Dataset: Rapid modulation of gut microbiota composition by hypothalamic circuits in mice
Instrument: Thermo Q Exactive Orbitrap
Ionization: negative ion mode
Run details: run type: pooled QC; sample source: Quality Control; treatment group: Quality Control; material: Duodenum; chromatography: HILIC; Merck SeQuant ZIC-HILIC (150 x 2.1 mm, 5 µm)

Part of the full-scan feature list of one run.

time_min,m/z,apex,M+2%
2.76,419.229,2.0e5,-
2.76,188.057,1.7e5,-
2.76,174.042,1.0e5,-
2.76,187.026,9.6e4,-
2.76,431.192,8.5e4,-
2.76,492.242,8.2e4,-
2.76,244.046,8.2e4,-
2.76,129.033,7.0e4,-
2.76,170.027,7.0e4,-
2.76,699.499,6.1e4,-
2.76,229.013,5.4e4,-
2.76,362.165,4.8e4,-
2.76,358.162,4.3e4,-
2.76,164.995,3.8e4,-
2.81,190.073,4.6e5,-
2.81,164.013,4.3e5,-
2.81,215.104,4.0e5,-
2.81,507.223,2.0e5,-
2.81,308.098,1.9e5,-
2.81,191.032,1.7e5,-
2.81,91.009,1.2e5,-
2.81,329.191,1.1e5,-
2.81,320.117,9.3e4,-
2.81,429.177,8.5e4,-
2.81,133.047,8.2e4,-
2.81,487.237,6.3e4,-
2.81,336.149,6.0e4,-
2.81,318.102,5.7e4,-
2.81,90.994,5.2e4,-
2.81,312.929,4.5e4,-
2.81,113.019,2.2e4,-
2.87,443.192,1.9e5,-
2.87,328.188,1.9e5,-
2.87,321.095,1.8e5,-
2.87,401.182,9.3e4,-
2.87,138.057,6.0e4,-
2.87,276.055,5.1e4,-
2.87,229.016,3.6e4,-
2.92,133.993,2.0e5,-
2.92,278.106,1.6e5,-
2.92,348.047,1.1e5,-
2.92,210.057,1.0e5,-
2.92,166.047,9.9e4,-
2.98,224.804,2.8e5,-
2.98,226.802,1.9e5,-
2.98,294.094,1.5e5,-
2.98,273.109,9.9e4,-
2.98,136.993,5.8e4,-
2.98,118.052,3.4e4,-
3.03,172.911,4.5e5,-
3.03,162.057,3.6e5,-
3.03,193.036,1.0e5,-
3.03,267.075,9.6e4,-
3.03,303.233,4.1e4,-
3.03,279.233,3.1e4,-
3.09,128.070,1.4e5,-
3.09,246.992,1.3e5,-
3.09,441.177,5.2e4,-
3.09,94.012,3.1e4,-
3.14,182.982,3.5e5,-
3.14,182.998,3.2e5,-
3.14,512.229,2.1e5,-
3.14,122.037,2.2e4,-
3.19,153.020,5.0e4,-
3.19,184.985,3.1e4,-
3.25,305.081,4.7e5,-
3.25,164.837,4.5e5,-
3.25,409.150,1.9e5,-
3.25,436.169,1.9e5,-
3.25,243.968,1.8e5,-
3.25,373.173,1.8e5,-
3.25,255.822,1.8e5,-
3.25,257.819,1.6e5,-
3.25,183.005,1.5e5,-
3.25,158.848,1.3e5,-
3.25,433.208,1.3e5,-
3.25,91.991,8.5e4,-
3.25,479.192,6.9e4,-
3.25,259.816,6.6e4,-
3.25,228.903,3.3e4,-
3.25,91.023,2.7e4,-
3.30,275.023,5.6e5,-
3.30,231.932,4.6e5,-
3.30,183.007,4.4e5,-
3.30,220.963,4.0e5,-
3.30,130.931,4.0e5,-
3.30,247.003,3.7e5,-
3.30,286.999,3.6e5,-
3.30,161.047,3.5e5,-
3.30,494.258,3.4e5,-
3.30,144.925,3.3e5,-
3.30,84.010,3.3e5,-
3.30,310.932,3.0e5,-
3.30,302.136,2.7e5,-
3.30,333.007,2.5e5,-
3.30,241.012,2.5e5,-
3.30,531.299,2.5e5,-
3.30,96.010,2.4e5,-
3.30,508.327,2.2e5,-
3.30,265.147,2.1e5,-
3.30,528.263,2.1e5,-
3.30,312.929,2.0e5,-
3.30,545.278,2.0e5,-
3.30,63.993,2.0e5,-
3.30,107.995,1.9e5,-
3.30,133.052,1.8e5,-
3.30,185.004,1.6e5,-
3.30,72.993,1.5e5,-
3.30,130.052,1.5e5,-
3.30,100.935,1.5e5,-
3.30,166.016,1.4e5,-
3.30,160.063,1.3e5,-
3.30,126.021,1.3e5,-
3.30,216.981,1.3e5,-
3.30,318.102,1.2e5,-
3.30,245.012,1.2e5,-
3.30,156.006,1.2e5,-
3.30,62.985,1.2e5,-
3.30,100.005,1.2e5,-
3.30,179.039,1.2e5,-
3.30,271.004,1.1e5,-
3.30,320.117,1.1e5,-
3.30,122.977,1.1e5,-
3.30,429.213,1.1e5,-
3.30,140.987,1.1e5,-
3.30,120.998,1.0e5,-
3.30,84.944,1.0e5,-
3.30,554.317,1.0e5,-
3.30,112.991,9.8e4,-
3.30,114.021,9.6e4,-
3.30,139.005,9.2e4,-
3.30,509.238,9.0e4,-
3.30,208.986,7.0e4,-
3.30,137.000,6.1e4,-
3.30,155.047,5.3e4,-
3.30,140.000,5.2e4,-
3.30,187.099,5.0e4,-
3.30,225.088,4.9e4,-
3.30,164.013,4.6e4,-
3.30,191.020,4.3e4,-
3.30,145.925,4.1e4,-
3.30,187.942,3.9e4,-
3.30,167.047,3.7e4,-
3.30,362.973,2.7e4,-
3.35,235.049,4.1e5,-
3.35,164.987,3.6e5,-
3.35,119.036,3.0e5,-
3.35,174.024,2.5e5,-
3.35,238.021,2.5e5,-
3.35,167.039,2.3e5,-
3.35,159.031,2.2e5,-
3.35,221.031,2.2e5,-
3.35,136.893,1.9e5,-
3.35,510.288,1.8e5,-
3.35,218.997,1.8e5,-
3.35,311.169,1.8e5,-
3.35,225.045,1.7e5,-
3.35,173.010,1.7e5,-
3.35,178.031,1.6e5,-
3.35,325.184,1.6e5,-
3.35,118.905,1.3e5,-
3.35,135.032,1.3e5,-
3.35,268.005,1.2e5,-
3.35,339.200,1.1e5,-
3.35,116.908,1.1e5,-
3.35,695.468,1.1e5,-
3.35,527.268,1.0e5,-
3.35,127.016,9.8e4,-
3.35,99.010,9.4e4,-
3.35,136.016,8.3e4,-
3.35,723.498,7.7e4,-
3.35,138.972,7.6e4,-
3.35,135.896,7.5e4,-
3.35,128.961,7.2e4,-
3.35,85.005,7.0e4,-
3.35,155.000,6.4e4,-
3.35,287.125,6.3e4,-
3.35,168.982,6.3e4,-
3.35,406.155,5.9e4,-
3.35,174.042,5.3e4,-
3.35,111.010,5.1e4,-
3.35,175.062,4.9e4,-
3.35,190.929,4.9e4,-
3.35,301.016,4.4e4,-
3.35,162.895,4.3e4,-
3.35,152.997,4.0e4,-
3.35,79.956,3.9e4,-
3.35,165.907,3.6e4,-
3.41,262.068,2.4e5,-
3.41,321.155,6.5e4,-
3.41,94.973,2.9e4,-
3.41,90.986,2.5e4,-
3.46,66.010,4.0e5,-
3.46,144.068,3.7e5,-
3.46,467.192,3.4e5,-
3.46,687.356,3.1e5,-
3.46,170.047,2.0e5,-
3.46,236.005,7.4e4,-
3.46,697.482,4.0e4,-
3.52,187.020,4.2e5,-
3.52,239.077,2.1e5,-
3.52,263.038,1.6e5,-
3.52,276.989,6.5e4,-
3.52,182.023,4.5e4,-
3.52,247.063,4.1e4,-
3.52,170.055,4.0e4,-
3.52,492.227,3.8e4,-
3.52,167.838,2.3e4,-
3.57,187.862,4.5e5,-
3.57,189.859,3.0e5,-
3.57,131.036,2.8e5,-
3.57,214.880,2.7e5,-
3.57,124.985,1.3e5,-
3.57,191.856,4.2e4,-
3.57,185.867,3.9e4,-
3.57,123.021,3.8e4,-
3.57,203.057,3.5e4,-
3.57,113.019,2.5e4,-
3.62,414.065,1.4e5,-
3.62,155.875,5.9e4,-
3.62,159.880,3.9e4,-
3.62,85.030,3.1e4,-
3.62,112.017,2.5e4,-
3.68,90.981,1.4e5,-
3.68,194.043,1.3e5,-
3.68,378.159,1.2e5,-
3.68,850.369,1.0e5,-
3.68,330.024,9.7e4,-
3.68,302.136,9.5e4,-
3.68,699.499,9.4e4,-
3.68,167.024,8.1e4,-
3.68,333.028,7.7e4,-
3.68,529.283,6.7e4,-
3.68,485.166,6.0e4,-
3.68,334.031,5.3e4,-
3.68,393.065,4.2e4,-
3.68,187.043,3.6e4,-
3.68,228.901,3.6e4,-
3.68,136.999,2.9e4,-
3.68,127.053,2.9e4,-
3.68,112.955,2.3e4,-
3.73,131.047,5.1e5,-
3.73,501.287,3.1e5,-
3.73,671.466,1.1e5,-
3.73,397.097,9.3e4,-
3.73,106.042,8.1e4,-
3.73,246.098,7.6e4,-
3.73,112.983,7.4e4,-
3.73,367.093,6.7e4,-
3.73,296.081,5.5e4,-
3.73,335.135,5.2e4,-
3.73,229.013,5.1e4,-
3.73,98.908,3.7e4,-
3.73,399.275,3.2e4,-
3.79,136.864,2.7e5,-
3.79,304.097,1.8e5,-
3.79,258.991,1.7e5,-
3.79,135.033,1.3e5,-
3.79,306.102,5.8e4,-
3.79,340.074,5.8e4,-
3.79,138.861,4.8e4,-
3.79,161.002,3.1e4,-
3.79,187.099,2.8e4,-
3.79,130.042,2.3e4,-
3.84,182.982,3.7e5,-
3.84,142.052,1.5e5,-
3.84,124.575,1.2e5,-
3.84,194.998,9.0e4,-
3.84,124.826,2.9e4,-
3.84,498.592,2.8e4,-
3.84,452.302,2.5e4,-
3.84,69.999,1.5e4,-
3.90,498.304,4.9e5,-
3.90,479.148,3.2e4,-
3.90,403.161,3.0e4,-
3.95,498.327,2.7e5,-
3.95,484.273,1.3e5,-
3.95,498.339,9.1e4,-
3.95,329.031,7.9e4,-
3.95,350.128,6.8e4,-
3.95,277.507,3.1e4,-
4.06,182.996,2.1e5,-
4.06,394.154,9.7e4,-
4.06,349.151,7.1e4,-
4.06,128.070,6.8e4,-
4.06,543.278,5.6e4,-
4.06,90.993,5.2e4,-
4.06,769.504,4.1e4,-
4.06,226.003,4.0e4,-
4.11,249.055,5.9e4,-
4.11,328.152,3.4e4,-
4.11,303.018,2.7e4,-
4.17,212.003,4.2e5,-
4.17,176.057,2.4e5,-
4.17,507.223,8.8e4,-
4.17,204.089,7.9e4,-
4.17,294.138,4.6e4,-
4.17,364.129,3.5e4,-
4.22,515.267,4.3e5,-
4.22,373.173,2.2e5,-
4.22,199.038,1.6e5,-
4.22,197.809,1.6e5,-
4.22,436.168,1.0e5,-
4.22,245.114,1.0e5,-
4.22,409.149,8.7e4,-
4.22,163.909,6.3e4,-
4.22,179.036,5.3e4,-
4.22,145.015,5.0e4,-
4.22,389.146,4.2e4,-
4.22,201.035,3.5e4,-
4.22,165.907,3.4e4,-
4.22,226.058,3.3e4,-
4.22,243.009,3.2e4,-
4.22,91.022,2.4e4,-
4.28,494.257,3.7e5,-
4.28,173.058,2.3e5,-
4.28,494.312,1.4e5,-
4.28,528.262,1.2e5,-
4.28,556.332,8.2e4,-
4.28,236.053,6.9e4,-
4.28,112.983,6.7e4,-
4.28,209.067,6.0e4,-
4.28,84.944,4.5e4,-
4.28,171.948,3.4e4,-
4.28,117.057,2.9e4,-
4.33,280.078,4.5e5,-
4.33,66.010,4.0e5,-
4.33,253.060,2.7e5,-
4.33,208.029,2.0e5,-
4.33,75.009,1.9e5,-
4.33,773.536,1.8e5,-
4.33,90.981,1.5e5,-
4.33,191.057,1.2e5,-
4.33,261.109,8.7e4,-
4.33,775.550,8.4e4,-
4.33,510.253,7.6e4,-
4.33,322.089,6.1e4,-
4.33,416.193,5.2e4,-
4.33,154.027,4.3e4,-
4.33,771.519,4.1e4,-
4.33,232.932,4.1e4,-
4.33,248.922,2.8e4,-
4.33,168.031,2.4e4,-
4.39,554.316,5.0e5,-
4.39,329.102,3.0e5,-
4.39,745.503,2.6e5,-
4.39,251.060,1.6e5,-
4.39,266.089,1.3e5,-
4.39,356.121,1.2e5,-
4.39,439.161,1.1e5,-
4.39,255.057,9.0e4,-
4.39,186.078,7.3e4,-
4.39,115.016,6.9e4,-
4.39,182.924,6.6e4,-
4.39,647.344,5.2e4,-
4.39,137.000,4.9e4,-
4.39,365.080,4.5e4,-
4.39,87.004,2.5e4,-
4.39,229.937,2.4e4,-
4.44,218.067,4.6e5,-
4.44,200.032,1.4e5,-
4.44,91.991,1.2e5,-
4.44,100.005,8.8e4,-
4.44,521.238,6.8e4,-
4.44,146.037,4.2e4,-
4.44,183.011,3.5e4,-
4.44,371.193,3.5e4,-
4.44,362.973,3.2e4,-
4.44,182.966,3.2e4,-
4.44,164.995,2.6e4,-
4.50,182.998,3.2e5,-
4.50,228.985,2.1e5,-
4.50,130.052,1.3e5,-
4.50,351.116,1.1e5,-
4.50,511.255,8.8e4,-
4.50,422.153,7.9e4,-
4.50,80.965,7.4e4,-
4.50,377.146,6.4e4,-
4.50,183.056,6.2e4,-
4.50,376.119,4.7e4,-
4.50,395.134,4.6e4,-
4.50,776.554,3.9e4,-
4.50,143.036,3.8e4,-
4.55,198.027,4.3e5,-
4.55,225.063,2.0e5,-
4.55,288.120,1.7e5,-
4.55,337.039,1.4e5,-
4.55,255.010,1.4e5,-
4.55,203.020,1.3e5,-
4.55,310.932,1.1e5,-
4.55,241.047,9.7e4,-
4.55,324.096,8.9e4,-
4.55,311.168,8.9e4,-
4.55,192.991,8.7e4,-
4.55,186.042,8.2e4,-
4.55,359.157,8.1e4,-
4.55,220.963,7.9e4,-
4.55,312.929,6.7e4,-
4.55,282.067,6.3e4,-
4.55,139.016,5.1e4,-
